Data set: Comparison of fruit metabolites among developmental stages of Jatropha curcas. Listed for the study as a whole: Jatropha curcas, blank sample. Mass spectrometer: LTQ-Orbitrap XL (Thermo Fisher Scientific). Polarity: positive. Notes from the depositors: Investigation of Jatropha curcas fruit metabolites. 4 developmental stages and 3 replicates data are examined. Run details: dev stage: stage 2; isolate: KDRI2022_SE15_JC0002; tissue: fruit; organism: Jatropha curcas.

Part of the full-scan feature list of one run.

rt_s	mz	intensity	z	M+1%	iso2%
297	629.576	6.4e4	-	-	-
299	303.078	4.5e5	1	25	32
299	130.041	3.9e5	-	-	-
299	269.949	3.2e5	-	-	-
299	110.012	2.9e5	-	-	-
299	228.108	2.6e5	-	-	-
299	269.011	2.5e5	-	-	-
299	151.042	2.3e5	-	-	-
299	122.532	2.1e5	-	-	-
299	184.960	2.0e5	-	-	-
299	582.895	2.0e5	2	52	-
299	211.093	1.9e5	-	-	-
299	546.417	1.7e5	-	-	-
299	286.959	1.6e5	-	-	-
299	443.987	1.3e5	-	-	-
299	102.034	1.2e5	-	-	-
299	582.251	1.1e5	-	-	-
299	431.938	1.1e5	-	-	-
299	269.995	1.1e5	-	-	-
299	199.039	1.0e5	-	-	-
299	610.890	9.5e4	-	-	-
299	271.947	9.5e4	-	-	-
299	199.393	9.1e4	-	-	-
299	347.475	8.9e4	-	-	-
299	381.961	8.8e4	-	-	-
299	544.257	8.7e4	3	80	-
299	151.024	8.6e4	-	-	-
299	151.023	8.5e4	-	-	-
299	287.960	8.2e4	-	-	-
299	517.923	8.1e4	2	100	-
299	288.956	8.0e4	-	-	-
299	556.897	8.0e4	-	-	-
299	368.464	8.0e4	2	52	-
299	613.888	8.0e4	-	-	-
299	453.948	8.0e4	-	-	-
299	621.244	7.4e4	-	-	-
299	576.412	6.6e4	-	-	-
299	569.897	6.6e4	-	-	-
299	668.881	6.5e4	-	-	-
300	132.998	6.4e5	1	9	12
300	114.988	5.3e5	-	-	-
300	254.942	5.2e5	-	-	-
300	157.015	5.1e5	-	-	-
300	188.077	4.2e5	-	-	-
300	384.926	4.1e5	1	33	19
300	496.909	4.0e5	-	-	-
300	202.971	3.9e5	-	-	-
300	201.974	3.9e5	-	-	-
300	175.045	3.7e5	-	-	-
300	227.984	3.2e5	-	-	-
300	295.969	2.9e5	-	-	-
300	216.072	2.8e5	-	-	-
300	329.006	2.7e5	-	-	-
300	395.960	2.7e5	1	38	-
300	498.907	2.6e5	1	47	-
300	123.041	2.6e5	-	-	-
300	110.012	2.3e5	-	-	-
300	304.960	2.3e5	-	-	-
300	192.062	1.9e5	-	-	-
300	110.013	1.8e5	-	-	-
300	151.043	1.7e5	-	-	-
300	367.466	1.5e5	2	58	-
300	146.030	1.5e5	-	-	-
300	400.939	1.5e5	-	-	-
300	470.912	1.4e5	-	-	-
300	253.485	1.4e5	-	-	-
300	531.921	1.4e5	-	-	-
300	252.985	1.4e5	-	-	-
300	469.915	1.3e5	-	-	-
300	244.998	1.3e5	-	-	-
300	331.004	1.3e5	-	-	-
300	583.895	1.2e5	-	-	-
300	103.051	1.2e5	-	-	-
300	151.047	1.1e5	-	-	-
300	182.957	1.1e5	-	-	-
300	151.025	1.1e5	-	-	-
300	288.042	1.1e5	-	-	-
300	357.001	1.0e5	-	-	-
300	165.051	1.0e5	-	-	-
300	537.936	9.7e4	-	-	-
300	284.027	9.4e4	-	-	-
300	285.024	9.1e4	-	-	-
300	174.025	9.1e4	-	-	-
300	124.025	8.9e4	-	-	-
300	190.098	8.0e4	-	-	-
300	302.057	7.9e4	-	-	-
300	402.937	7.7e4	-	-	-
300	228.968	7.5e4	-	-	-
300	308.956	7.4e4	-	-	-
300	632.403	6.9e4	2	96	-
300	245.995	6.6e4	-	-	-
301	140.962	6.5e5	-	-	-
301	263.934	4.2e5	-	-	-
301	125.986	4.0e5	-	-	-
301	181.989	3.9e5	-	-	-
301	190.980	3.2e5	-	-	-
301	149.953	3.1e5	-	-	-
301	283.027	2.9e5	-	-	-
301	265.930	2.7e5	-	-	-
301	167.013	2.2e5	-	-	-
